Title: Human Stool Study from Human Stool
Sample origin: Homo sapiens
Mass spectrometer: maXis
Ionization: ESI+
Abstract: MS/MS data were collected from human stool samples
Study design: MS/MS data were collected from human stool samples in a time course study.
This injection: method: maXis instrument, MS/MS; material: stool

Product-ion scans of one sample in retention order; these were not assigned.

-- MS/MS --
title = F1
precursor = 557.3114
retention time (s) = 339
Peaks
[102.067:77], [133.086:81], [144.077:100], [146.094:44], [155.097:25], [166.089:28], [177.112:96], [188.103:23], [437.228:29], [481.264:24]

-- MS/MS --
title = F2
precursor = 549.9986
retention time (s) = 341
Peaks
[102.068:56], [133.085:100], [144.079:23], [146.096:22], [177.110:37], [272.144:34], [297.155:47], [298.165:33], [422.240:53], [547.337:29]

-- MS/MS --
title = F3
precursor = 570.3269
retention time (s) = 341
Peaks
[115.054:20], [133.085:100], [144.077:35], [155.100:35], [166.085:22], [177.110:68], [188.101:23], [232.131:25], [240.112:21], [568.389:20]

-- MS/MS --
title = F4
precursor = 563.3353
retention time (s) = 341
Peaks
[102.068:54], [111.077:26], [124.081:52], [133.087:100], [136.075:28], [144.077:37], [146.090:56], [155.098:39], [166.087:35], [177.111:67]

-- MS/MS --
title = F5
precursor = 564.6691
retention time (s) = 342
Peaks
[102.068:92], [124.080:100], [133.086:80], [146.094:25], [155.097:46], [159.096:20], [177.055:20], [177.110:83], [188.105:21], [221.137:34]

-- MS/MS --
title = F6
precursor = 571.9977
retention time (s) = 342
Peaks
[102.069:24], [124.082:29], [127.077:25], [133.086:100], [144.076:37], [146.093:44], [155.095:26], [177.110:78], [349.187:28], [481.255:37]

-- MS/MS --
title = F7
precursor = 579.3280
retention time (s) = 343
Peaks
[102.066:29], [133.085:100], [137.064:33], [144.078:73], [155.102:37], [166.090:35], [177.113:68], [210.115:84], [227.102:34], [435.216:32]

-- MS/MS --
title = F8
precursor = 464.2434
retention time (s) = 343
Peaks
[120.078:20], [152.051:17], [157.101:22], [207.108:18], [210.056:21], [216.104:16], [267.176:25], [446.238:31], [447.229:28], [464.242:100]

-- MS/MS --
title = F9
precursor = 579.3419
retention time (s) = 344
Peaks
[102.068:35], [124.080:38], [133.086:100], [155.092:21], [177.056:21], [177.110:54], [188.097:20], [210.108:24], [221.136:22], [577.328:23]

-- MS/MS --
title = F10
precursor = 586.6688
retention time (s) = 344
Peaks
[102.070:40], [124.083:37], [133.085:100], [144.076:39], [146.095:19], [177.109:49], [221.135:19], [462.188:20], [465.224:19], [586.677:25]

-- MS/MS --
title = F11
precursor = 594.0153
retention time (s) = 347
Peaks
[102.068:23], [124.078:22], [133.084:62], [299.172:71], [300.179:100], [301.178:40], [345.174:57], [346.177:30], [425.260:27], [470.258:93]

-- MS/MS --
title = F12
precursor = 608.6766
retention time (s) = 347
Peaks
[102.066:58], [124.079:52], [133.084:98], [144.074:35], [146.091:68], [177.111:54], [180.099:98], [303.166:100], [304.177:30], [317.144:84]

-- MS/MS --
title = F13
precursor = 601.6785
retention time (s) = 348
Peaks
[102.067:29], [131.071:26], [133.084:100], [144.077:27], [146.090:30], [151.061:25], [177.110:44], [229.152:24], [481.261:29], [569.314:26]

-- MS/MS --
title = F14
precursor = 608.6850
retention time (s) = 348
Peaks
[102.066:49], [124.076:37], [133.084:100], [168.098:26], [177.109:46], [180.097:73], [303.165:52], [315.118:23], [317.143:79], [318.147:35]

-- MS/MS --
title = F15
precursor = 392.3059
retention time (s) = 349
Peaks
[135.115:55], [147.113:42], [149.129:40], [163.144:65], [175.146:42], [195.131:44], [201.157:68], [215.174:59], [357.271:100], [358.272:43]

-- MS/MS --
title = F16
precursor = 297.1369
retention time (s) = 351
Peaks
[105.067:14], [107.046:22], [119.081:9], [121.061:15], [132.051:8], [133.060:80], [134.063:8], [147.075:100], [148.078:14], [171.075:6]

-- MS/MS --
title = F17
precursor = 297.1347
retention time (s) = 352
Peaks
[105.066:20], [107.045:25], [119.081:8], [121.059:8], [133.059:61], [134.063:14], [147.074:100], [148.079:6], [149.053:8], [159.076:8]

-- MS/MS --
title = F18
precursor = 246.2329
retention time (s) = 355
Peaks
[107.047:16], [108.062:12], [133.061:14], [135.034:11], [160.043:11], [188.973:12], [228.217:25], [229.219:13], [237.013:18], [246.233:100]

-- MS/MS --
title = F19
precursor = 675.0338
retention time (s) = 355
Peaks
[102.068:34], [124.077:35], [133.081:60], [166.087:52], [180.093:38], [245.159:26], [261.116:32], [305.173:100], [306.172:39], [446.132:27]

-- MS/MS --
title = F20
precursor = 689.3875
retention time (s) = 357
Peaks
[102.065:28], [133.083:100], [144.073:27], [166.088:27], [168.101:30], [177.109:35], [232.124:18], [251.126:18], [553.741:18], [567.291:17]

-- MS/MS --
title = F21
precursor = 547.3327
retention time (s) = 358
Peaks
[133.086:15], [144.079:15], [166.093:7], [177.113:10], [182.066:7], [299.177:100], [300.184:27], [422.247:9], [423.251:9], [424.254:9]

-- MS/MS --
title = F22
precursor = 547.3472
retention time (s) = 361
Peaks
[102.071:26], [124.087:29], [133.091:63], [155.106:15], [177.119:26], [299.186:98], [300.192:100], [422.266:17], [424.279:19], [425.279:29]

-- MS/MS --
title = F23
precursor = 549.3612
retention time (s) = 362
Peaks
[102.070:7], [133.089:10], [299.186:77], [300.193:100], [301.197:27], [424.274:19], [425.282:19], [426.288:9], [427.284:8], [549.365:33]

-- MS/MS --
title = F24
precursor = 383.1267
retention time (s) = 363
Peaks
[135.049:7], [149.029:6], [153.060:12], [177.063:11], [201.062:12], [294.099:12], [322.093:7], [350.090:6], [368.100:12], [383.126:100]

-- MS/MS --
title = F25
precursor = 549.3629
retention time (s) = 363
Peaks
[227.161:2], [299.186:39], [300.193:100], [301.197:19], [302.202:4], [424.274:13], [425.282:18], [426.287:8], [549.364:25]

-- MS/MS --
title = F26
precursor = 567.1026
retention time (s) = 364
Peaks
[102.073:51], [122.071:16], [124.086:46], [131.075:16], [133.091:100], [155.106:20], [166.095:17], [177.118:50], [221.147:19], [565.387:20]

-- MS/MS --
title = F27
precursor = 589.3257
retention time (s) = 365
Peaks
[133.091:32], [144.085:18], [297.135:56], [299.151:36], [348.222:19], [464.233:100], [465.238:44], [466.250:59], [467.250:19], [589.319:30]

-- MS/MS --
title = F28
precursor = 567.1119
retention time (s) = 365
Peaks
[102.072:59], [124.086:41], [133.093:90], [147.076:28], [177.117:100], [191.116:24], [210.124:27], [342.252:25], [443.227:27], [565.389:28]

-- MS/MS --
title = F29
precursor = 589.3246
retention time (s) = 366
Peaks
[133.091:20], [297.134:16], [299.150:27], [348.218:17], [421.250:14], [464.235:100], [465.241:61], [466.248:91], [467.251:29], [589.323:25]

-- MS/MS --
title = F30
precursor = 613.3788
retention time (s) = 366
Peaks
[102.069:5], [133.090:17], [144.079:5], [177.117:11], [180.108:100], [181.111:20], [188.107:6], [303.182:10], [305.196:6], [611.302:4]

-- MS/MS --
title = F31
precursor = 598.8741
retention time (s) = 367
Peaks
[102.073:52], [111.077:15], [124.086:22], [133.090:100], [144.083:33], [146.097:19], [166.092:31], [177.120:45], [190.127:17], [221.145:16]

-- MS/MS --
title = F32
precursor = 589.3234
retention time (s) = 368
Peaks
[299.149:28], [346.204:18], [348.217:30], [406.226:23], [421.249:22], [464.234:100], [465.241:74], [466.248:95], [467.254:25], [589.325:43]

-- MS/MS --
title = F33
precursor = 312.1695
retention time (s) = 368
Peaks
[107.054:100], [109.056:14], [121.069:18], [137.061:17], [147.086:14], [148.081:12], [149.066:15], [164.112:34], [199.132:12], [206.123:14]

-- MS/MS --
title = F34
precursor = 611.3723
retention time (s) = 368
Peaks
[102.072:14], [124.084:11], [133.091:23], [144.082:9], [146.100:10], [177.118:16], [180.109:100], [181.111:8], [221.148:7], [305.197:7]

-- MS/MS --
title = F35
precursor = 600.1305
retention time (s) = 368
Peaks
[102.072:17], [124.086:46], [133.092:100], [144.084:16], [146.098:43], [168.112:16], [177.118:34], [180.111:18], [232.130:16], [299.146:19]

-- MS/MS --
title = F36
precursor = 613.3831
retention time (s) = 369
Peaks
[102.072:14], [124.084:7], [133.092:31], [144.082:9], [155.106:10], [168.109:8], [177.118:23], [180.109:100], [181.114:11], [221.146:7]

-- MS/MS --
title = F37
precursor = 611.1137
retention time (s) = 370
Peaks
[102.067:7], [124.080:9], [133.086:31], [144.077:9], [146.093:13], [155.097:9], [177.111:21], [180.101:100], [181.102:12], [234.075:7]

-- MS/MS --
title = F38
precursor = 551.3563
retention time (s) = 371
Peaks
[299.174:55], [300.180:100], [301.187:88], [302.194:21], [424.259:16], [425.264:25], [426.271:89], [427.277:45], [549.341:24], [551.351:37]

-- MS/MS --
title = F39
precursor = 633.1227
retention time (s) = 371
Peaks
[102.067:44], [124.080:42], [133.086:100], [144.078:21], [146.096:17], [155.097:19], [166.091:52], [177.113:41], [232.124:24], [262.129:16]

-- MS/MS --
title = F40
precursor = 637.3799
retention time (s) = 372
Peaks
[102.068:47], [124.082:46], [133.086:91], [144.077:50], [146.092:54], [166.089:47], [168.109:45], [177.113:100], [188.102:69], [221.136:50]

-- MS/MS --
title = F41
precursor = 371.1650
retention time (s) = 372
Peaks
[117.038:17], [134.042:4], [137.066:31], [138.069:4], [145.035:78], [146.039:10], [149.066:13], [177.062:100], [178.065:14], [285.118:3]

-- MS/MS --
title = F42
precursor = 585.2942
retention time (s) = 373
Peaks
[177.060:21], [346.203:28], [390.195:26], [404.214:37], [419.237:36], [462.219:100], [463.229:77], [464.236:60], [465.242:26], [585.298:26]

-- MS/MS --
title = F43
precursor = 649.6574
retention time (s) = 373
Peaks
[102.072:51], [124.086:39], [133.092:76], [144.082:33], [145.035:35], [146.099:57], [168.117:29], [177.063:100], [177.120:57], [457.189:33]

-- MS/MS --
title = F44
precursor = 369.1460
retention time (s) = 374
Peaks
[117.039:15], [137.066:6], [145.034:70], [146.037:6], [149.066:13], [161.065:5], [177.061:100], [178.064:9], [253.093:4], [285.120:3]

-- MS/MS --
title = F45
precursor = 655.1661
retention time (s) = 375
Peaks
[124.085:68], [133.091:100], [145.037:35], [146.100:49], [155.104:50], [166.097:50], [173.089:27], [177.061:80], [177.118:96], [221.145:29]

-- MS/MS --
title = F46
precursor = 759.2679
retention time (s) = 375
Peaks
[391.129:100], [392.132:21], [393.143:15], [394.149:2]

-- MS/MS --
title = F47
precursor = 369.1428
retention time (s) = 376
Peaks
[117.037:20], [134.041:5], [137.064:6], [145.033:76], [146.036:7], [149.064:14], [161.066:4], [177.060:100], [178.063:9], [253.094:3]

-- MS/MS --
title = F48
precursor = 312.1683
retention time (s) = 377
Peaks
[103.058:8], [107.054:82], [108.057:9], [121.069:100], [122.073:16], [147.086:28], [148.081:26], [149.064:26], [164.112:60], [312.168:8]

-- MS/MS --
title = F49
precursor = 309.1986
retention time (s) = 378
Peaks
[91.061:6], [103.057:14], [107.053:82], [121.069:100], [147.085:39], [148.081:19], [149.064:21], [164.112:70], [190.093:5], [294.160:5]

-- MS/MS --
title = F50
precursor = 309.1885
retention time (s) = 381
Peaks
[103.055:8], [107.050:89], [121.065:100], [121.093:8], [147.080:23], [148.075:20], [149.058:11], [164.107:57], [167.078:6], [190.085:11]

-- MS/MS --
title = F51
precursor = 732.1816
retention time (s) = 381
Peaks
[102.069:43], [124.081:33], [133.086:100], [144.077:14], [146.094:17], [155.099:23], [177.112:53], [190.116:12], [210.116:13], [221.136:15]

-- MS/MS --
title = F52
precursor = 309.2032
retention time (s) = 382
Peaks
[91.059:13], [103.060:11], [107.054:94], [121.071:100], [147.086:21], [148.080:22], [149.065:26], [164.114:54], [173.067:9], [190.093:8]

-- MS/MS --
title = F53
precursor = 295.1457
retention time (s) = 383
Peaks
[93.073:7], [103.060:24], [107.055:41], [108.057:6], [121.071:100], [122.073:9], [132.060:8], [147.088:40], [148.092:8], [149.066:23]

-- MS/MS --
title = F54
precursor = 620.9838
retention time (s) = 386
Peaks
[102.070:57], [124.083:41], [131.070:8], [133.089:100], [138.037:10], [146.094:33], [155.101:18], [166.092:14], [177.114:41], [188.108:10]

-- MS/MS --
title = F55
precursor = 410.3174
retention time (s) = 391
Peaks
[107.046:35], [121.062:72], [147.077:96], [148.079:13], [149.056:15], [164.103:15], [264.153:100], [265.157:19], [357.272:34], [374.295:20]

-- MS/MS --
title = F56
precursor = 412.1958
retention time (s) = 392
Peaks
[107.046:28], [121.061:48], [147.075:85], [149.053:12], [164.102:15], [264.148:94], [265.152:26], [357.265:15], [394.181:11], [412.195:100]

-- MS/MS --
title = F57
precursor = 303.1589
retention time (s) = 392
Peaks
[148.070:20], [166.078:19], [214.101:16], [215.109:28], [228.118:18], [229.125:15], [230.130:23], [243.138:100], [244.144:28], [303.158:22]

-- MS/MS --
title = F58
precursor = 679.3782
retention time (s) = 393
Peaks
[102.064:62], [124.076:49], [133.080:100], [144.070:65], [146.089:48], [166.081:24], [177.103:71], [182.052:19], [188.092:24], [221.128:30]

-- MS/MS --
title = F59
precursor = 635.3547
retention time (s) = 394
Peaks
[102.064:27], [124.075:26], [133.080:100], [144.070:65], [166.081:61], [177.103:73], [188.094:59], [199.117:25], [232.118:38], [233.057:32]

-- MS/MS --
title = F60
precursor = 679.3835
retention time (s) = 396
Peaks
[102.063:35], [124.077:73], [131.068:30], [133.081:99], [144.070:79], [166.081:36], [168.101:32], [177.105:100], [188.094:50], [232.122:45]

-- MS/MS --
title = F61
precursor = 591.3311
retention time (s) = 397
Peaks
[102.064:66], [124.076:45], [133.080:100], [146.087:31], [155.092:14], [166.084:19], [168.098:13], [177.105:60], [188.093:15], [221.131:22]

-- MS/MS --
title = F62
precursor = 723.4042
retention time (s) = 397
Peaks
[102.064:26], [124.076:58], [133.080:100], [144.072:26], [146.086:28], [166.083:40], [168.099:28], [177.105:69], [188.092:29], [221.126:23]

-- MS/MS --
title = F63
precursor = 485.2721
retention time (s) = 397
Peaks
[102.066:31], [124.076:25], [133.081:100], [137.058:35], [152.051:27], [174.066:28], [177.103:40], [189.036:29], [196.079:29], [233.055:30]

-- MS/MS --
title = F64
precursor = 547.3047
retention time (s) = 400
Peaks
[102.064:28], [124.076:35], [133.081:100], [144.071:26], [146.088:24], [155.092:17], [166.082:24], [177.105:48], [196.077:30], [233.062:16]

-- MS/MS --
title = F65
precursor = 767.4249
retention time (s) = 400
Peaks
[102.064:58], [124.077:59], [131.062:31], [133.079:100], [146.089:29], [166.084:26], [177.102:60], [188.091:43], [210.107:23], [451.152:27]

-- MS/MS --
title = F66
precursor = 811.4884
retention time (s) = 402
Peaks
[102.068:51], [124.081:52], [133.086:100], [146.094:43], [166.091:58], [177.112:82], [201.114:38], [221.134:34], [335.129:32], [441.301:32]

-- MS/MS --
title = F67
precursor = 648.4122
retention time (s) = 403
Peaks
[102.072:45], [124.085:25], [133.090:100], [144.083:29], [155.101:26], [168.117:30], [177.119:46], [188.109:30], [221.143:32], [335.134:83]

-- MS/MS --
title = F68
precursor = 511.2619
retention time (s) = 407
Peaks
[107.046:18], [121.063:19], [164.101:22], [232.160:18], [293.174:21], [347.181:16], [363.215:81], [378.193:28], [441.226:36], [511.260:100]

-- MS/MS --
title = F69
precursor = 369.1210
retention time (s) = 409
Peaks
[117.031:27], [137.057:6], [145.024:77], [146.029:6], [149.055:13], [161.053:8], [177.049:100], [178.054:20], [253.078:8], [285.101:8]

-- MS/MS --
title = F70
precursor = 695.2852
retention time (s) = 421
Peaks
[133.083:6], [148.071:17], [177.056:6], [180.100:11], [202.082:100], [203.083:12], [327.164:56], [328.173:14], [391.110:8], [392.110:9]

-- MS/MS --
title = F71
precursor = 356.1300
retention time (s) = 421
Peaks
[89.043:15], [117.033:30], [137.060:37], [145.027:100], [145.055:17], [149.058:18], [177.054:95], [180.099:37], [212.046:15], [231.062:16]

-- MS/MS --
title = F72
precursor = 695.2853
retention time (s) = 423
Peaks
[148.072:75], [180.101:17], [202.081:100], [203.085:37], [210.112:15], [274.269:15], [327.165:59], [391.109:13], [393.132:17], [532.241:12]

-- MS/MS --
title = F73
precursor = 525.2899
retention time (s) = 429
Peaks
[102.094:24], [177.053:22], [230.150:37], [232.135:23], [232.169:39], [293.184:44], [377.239:57], [378.245:38], [441.235:24], [525.292:100]

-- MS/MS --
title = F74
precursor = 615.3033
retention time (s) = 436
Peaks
[121.063:13], [147.042:13], [149.059:25], [177.103:14], [180.100:100], [303.171:12], [324.162:16], [342.163:21], [490.216:45], [491.217:24]

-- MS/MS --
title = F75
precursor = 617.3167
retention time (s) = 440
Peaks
[120.079:3], [155.070:3], [180.101:100], [181.104:14], [312.150:3], [321.146:26], [321.233:3], [322.154:3], [324.159:3], [490.218:4]

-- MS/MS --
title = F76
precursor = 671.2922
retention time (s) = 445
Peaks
[177.055:16], [246.073:100], [247.076:17], [264.081:10], [299.132:8], [301.152:30], [396.139:29], [397.146:9], [528.200:12], [546.208:12]

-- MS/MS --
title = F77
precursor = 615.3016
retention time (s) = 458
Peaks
[121.065:23], [149.059:17], [176.106:14], [306.146:38], [307.148:18], [324.156:88], [325.159:18], [342.163:26], [472.206:100], [473.211:23]

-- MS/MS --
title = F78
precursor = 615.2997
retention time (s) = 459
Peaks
[121.063:24], [126.092:14], [149.060:26], [217.117:14], [306.146:65], [324.156:87], [325.160:26], [342.167:20], [472.208:100], [473.208:28]

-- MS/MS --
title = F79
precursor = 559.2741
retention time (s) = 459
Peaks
[121.063:36], [147.081:58], [149.059:29], [218.152:59], [266.151:42], [350.171:24], [366.201:100], [411.224:49], [414.203:48], [559.278:53]

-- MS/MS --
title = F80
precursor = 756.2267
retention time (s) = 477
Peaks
[177.052:32], [285.109:16], [369.130:20], [370.132:7], [388.103:11], [391.110:100], [392.114:19], [397.108:24], [398.107:6], [443.098:10]

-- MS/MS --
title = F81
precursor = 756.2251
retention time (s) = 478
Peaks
[145.027:9], [177.053:36], [285.108:12], [369.127:15], [370.131:6], [388.105:12], [391.111:100], [392.115:14], [397.108:20], [443.096:7]

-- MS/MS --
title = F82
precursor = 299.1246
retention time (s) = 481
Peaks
[92.968:83], [99.024:76], [106.089:76], [133.068:100], [139.131:77], [146.875:90], [147.145:78], [177.054:82], [207.115:99], [284.292:78]

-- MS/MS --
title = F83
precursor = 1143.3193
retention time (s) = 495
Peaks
[155.066:22], [177.053:25], [213.111:20], [391.117:20], [443.115:21], [773.256:21], [775.201:100], [776.210:35], [793.211:42], [794.221:19]

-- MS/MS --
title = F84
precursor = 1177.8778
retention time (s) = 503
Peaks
[339.266:5], [357.278:100], [358.280:22], [359.282:3], [375.287:15], [376.291:4], [767.576:2], [785.587:9], [786.589:5]

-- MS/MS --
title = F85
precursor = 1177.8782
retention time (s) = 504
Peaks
[339.266:6], [357.279:100], [358.281:22], [359.283:3], [375.287:15], [376.290:5], [767.578:2], [785.589:8], [786.591:4]

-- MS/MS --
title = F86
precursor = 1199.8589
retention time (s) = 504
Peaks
[415.280:100], [416.283:26], [417.285:4], [433.290:12], [434.294:3], [807.570:12], [808.574:6]

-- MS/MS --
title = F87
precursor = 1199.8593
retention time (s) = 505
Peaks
[415.280:100], [416.283:27], [417.287:4], [433.290:11], [434.294:3], [807.569:12], [808.573:8], [809.575:2]

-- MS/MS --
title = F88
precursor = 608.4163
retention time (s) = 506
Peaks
[201.162:9], [339.269:10], [357.277:100], [358.280:44], [431.242:39], [432.248:11], [447.244:14], [449.255:43], [450.252:19], [467.261:20]

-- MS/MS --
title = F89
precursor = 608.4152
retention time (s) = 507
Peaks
[181.122:10], [357.276:100], [358.280:56], [429.225:12], [431.241:34], [447.236:20], [448.239:18], [449.252:51], [450.256:23], [467.264:8]

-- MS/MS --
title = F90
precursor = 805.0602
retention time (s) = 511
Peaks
[357.276:14], [358.280:4], [413.263:13], [414.266:5], [415.279:100], [416.283:18], [433.288:12], [434.292:2]

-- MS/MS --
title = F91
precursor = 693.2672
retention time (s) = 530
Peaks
[145.028:28], [177.053:100], [203.104:19], [231.060:48], [232.067:21], [257.077:71], [259.091:21], [363.111:22], [369.131:34], [437.197:21]

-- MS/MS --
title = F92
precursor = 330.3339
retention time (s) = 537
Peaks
[48.960:12], [106.086:16], [107.050:14], [119.088:12], [146.960:11], [150.141:11], [203.144:11], [263.050:14], [312.313:11], [330.335:100]

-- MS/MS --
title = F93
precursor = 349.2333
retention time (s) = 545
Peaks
[117.080:11], [184.049:11], [267.171:11], [305.182:16], [311.185:12], [311.252:12], [333.245:11], [344.244:12], [347.219:26], [349.234:100]

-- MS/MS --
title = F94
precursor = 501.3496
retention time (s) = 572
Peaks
[147.120:9], [186.091:6], [241.187:11], [279.199:7], [309.149:9], [378.160:6], [469.379:11], [470.116:6], [499.373:18], [501.353:100]

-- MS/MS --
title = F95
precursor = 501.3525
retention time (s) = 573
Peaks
[145.098:8], [157.105:8], [160.119:9], [202.021:8], [217.199:7], [256.174:8], [307.201:9], [443.279:7], [499.374:41], [501.350:100]

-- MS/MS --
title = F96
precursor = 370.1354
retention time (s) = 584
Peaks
[136.051:12], [137.057:20], [145.029:57], [146.033:22], [149.058:14], [177.054:100], [178.057:11], [253.082:22], [254.092:15], [285.111:25]

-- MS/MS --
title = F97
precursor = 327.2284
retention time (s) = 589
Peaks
[61.953:11], [107.087:17], [113.100:13], [119.081:10], [133.100:10], [147.119:16], [162.140:11], [237.096:10], [325.209:18], [327.227:100]

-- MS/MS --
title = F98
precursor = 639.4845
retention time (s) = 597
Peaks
[239.129:71], [257.143:100], [261.193:29], [275.153:92], [276.153:43], [293.164:35], [309.242:39], [319.217:30], [343.219:50], [351.249:33]

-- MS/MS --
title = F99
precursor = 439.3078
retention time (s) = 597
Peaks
[140.069:28], [149.130:17], [189.156:15], [239.129:61], [257.140:52], [275.150:100], [276.153:45], [293.164:45], [301.137:16], [399.278:21]

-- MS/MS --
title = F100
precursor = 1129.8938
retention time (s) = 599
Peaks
[149.133:3], [209.153:3], [245.225:3], [249.184:3], [263.199:3], [323.272:5], [341.283:13], [359.294:100], [360.296:22], [361.298:4]

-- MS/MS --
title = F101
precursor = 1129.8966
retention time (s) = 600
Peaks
[149.133:3], [195.137:4], [249.184:4], [263.199:3], [323.272:5], [341.283:14], [342.285:4], [359.294:100], [360.297:25], [361.299:3]

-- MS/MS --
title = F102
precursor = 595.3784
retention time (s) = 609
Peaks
[180.098:11], [205.083:12], [301.140:52], [302.143:18], [315.189:13], [319.223:87], [320.225:17], [399.274:13], [415.253:12], [595.378:100]

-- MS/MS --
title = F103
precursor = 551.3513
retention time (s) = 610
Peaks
[120.966:6], [139.104:6], [301.142:11], [347.176:8], [351.168:9], [413.208:7], [431.223:7], [431.233:6], [465.238:9], [551.351:100]

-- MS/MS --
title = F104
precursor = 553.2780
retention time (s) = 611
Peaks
[413.199:8], [431.221:8], [449.229:7], [465.216:8], [481.257:7], [509.258:11], [525.292:12], [526.282:7], [551.351:41], [553.279:100]

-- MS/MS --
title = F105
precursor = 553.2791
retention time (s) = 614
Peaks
[275.150:5], [307.188:5], [413.206:4], [435.219:4], [481.268:7], [509.255:9], [524.225:4], [525.283:8], [551.348:15], [553.276:100]

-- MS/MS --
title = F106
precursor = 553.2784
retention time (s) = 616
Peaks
[181.115:6], [378.195:5], [409.247:5], [413.210:8], [415.212:7], [421.199:6], [509.254:13], [525.279:9], [551.355:30], [553.277:100]

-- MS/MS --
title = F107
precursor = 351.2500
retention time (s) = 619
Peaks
[82.918:13], [123.114:13], [167.147:13], [179.143:21], [188.218:15], [194.041:13], [243.163:16], [279.211:16], [339.215:25], [351.248:100]

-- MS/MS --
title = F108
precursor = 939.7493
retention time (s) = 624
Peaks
[339.220:25], [340.223:5], [357.230:41], [358.233:7], [375.240:15], [376.245:3], [639.486:100], [640.488:41], [641.490:10]

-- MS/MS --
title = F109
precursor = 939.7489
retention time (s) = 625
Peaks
[339.219:25], [340.223:5], [357.230:48], [358.233:10], [375.240:16], [376.243:4], [639.485:100], [640.488:45], [641.491:11]

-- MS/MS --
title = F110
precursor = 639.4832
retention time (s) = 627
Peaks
[321.208:22], [337.267:14], [339.218:90], [340.220:17], [341.208:14], [343.217:10], [357.229:100], [358.234:18], [375.240:41], [639.481:30]

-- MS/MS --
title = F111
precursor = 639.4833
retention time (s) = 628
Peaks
[321.207:19], [337.269:15], [339.219:100], [340.221:13], [341.203:11], [343.218:9], [357.229:100], [358.232:20], [375.237:47], [639.483:21]

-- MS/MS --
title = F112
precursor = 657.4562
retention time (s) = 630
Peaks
[299.112:24], [336.175:42], [337.179:80], [338.181:24], [339.180:27], [354.192:17], [355.191:100], [356.194:27], [357.192:16], [359.254:62]

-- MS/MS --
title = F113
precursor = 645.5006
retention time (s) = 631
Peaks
[220.047:4], [321.239:9], [323.252:6], [343.221:13], [344.226:7], [345.236:100], [346.238:24], [347.232:4], [349.231:5], [351.249:7]

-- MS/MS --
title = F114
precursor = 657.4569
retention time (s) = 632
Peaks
[271.083:19], [299.112:21], [336.173:38], [337.180:86], [338.182:26], [339.179:33], [355.190:100], [356.194:28], [357.192:29], [359.255:51]

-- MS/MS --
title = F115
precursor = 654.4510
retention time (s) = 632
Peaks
[299.113:15], [336.172:52], [337.179:79], [338.183:18], [339.182:16], [351.248:100], [352.254:33], [354.189:21], [355.192:93], [356.196:18]

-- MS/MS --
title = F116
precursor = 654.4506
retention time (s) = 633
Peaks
[299.113:15], [336.174:39], [337.181:45], [338.184:15], [339.180:16], [351.249:100], [352.252:35], [354.186:19], [355.192:65], [356.195:16]

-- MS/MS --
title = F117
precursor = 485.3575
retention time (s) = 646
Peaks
[118.067:9], [131.087:9], [141.125:9], [153.056:10], [259.059:9], [314.957:10], [321.272:12], [400.467:9], [483.318:11], [485.357:100]

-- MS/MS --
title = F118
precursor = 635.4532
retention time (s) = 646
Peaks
[321.240:36], [327.228:16], [328.236:12], [335.185:12], [337.206:59], [339.197:14], [355.214:100], [356.217:17], [373.226:53], [635.454:21]
